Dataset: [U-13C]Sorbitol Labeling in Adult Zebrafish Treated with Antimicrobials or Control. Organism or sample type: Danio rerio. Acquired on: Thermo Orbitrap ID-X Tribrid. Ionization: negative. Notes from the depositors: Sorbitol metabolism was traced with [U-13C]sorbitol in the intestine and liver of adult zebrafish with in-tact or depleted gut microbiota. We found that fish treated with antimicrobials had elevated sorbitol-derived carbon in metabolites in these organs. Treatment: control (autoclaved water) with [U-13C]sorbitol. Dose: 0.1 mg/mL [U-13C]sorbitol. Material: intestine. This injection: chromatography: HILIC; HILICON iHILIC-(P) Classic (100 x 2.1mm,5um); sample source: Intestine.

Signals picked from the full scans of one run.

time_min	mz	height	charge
5.64	153.030	4.1e3	-
5.65	101.061	7.9e3	-
5.65	160.061	5.9e3	-
5.65	76.970	5.2e3	-
5.65	256.236	5.0e3	-
5.67	141.020	8.6e3	-
5.67	99.009	4.3e3	-
5.68	121.031	1.1e5	-
5.68	120.035	1.4e4	1
5.68	104.021	8.1e3	-
5.69	157.123	2.7e4	-
5.69	102.056	1.9e4	-
5.69	187.108	1.7e4	-
5.70	179.056	1.4e5	1
5.70	73.030	4.9e4	-
5.70	151.061	4.3e4	1
5.70	75.009	4.3e4	-
5.70	114.936	1.7e4	-
5.71	146.046	6.8e4	1
5.71	160.935	5.1e3	-
5.72	189.040	7.2e4	-
5.72	105.017	2.8e4	-
5.72	96.970	1.6e4	-
5.72	132.868	1.0e4	-
5.72	138.987	4.8e3	-
5.72	127.897	4.6e3	-
5.72	180.059	3.7e3	1
5.73	202.119	1.2e4	-
5.75	121.039	3.8e3	-
5.76	182.989	1.0e5	-
5.76	123.902	6.3e4	-
5.76	162.982	2.8e4	-
5.76	156.998	4.4e3	-
5.76	104.021	3.7e3	-
5.78	146.025	7.0e3	-
5.78	259.068	5.8e3	-
5.79	371.266	5.8e3	-
5.79	264.145	5.7e3	-
5.79	134.865	4.1e3	-
5.80	143.108	5.6e3	-
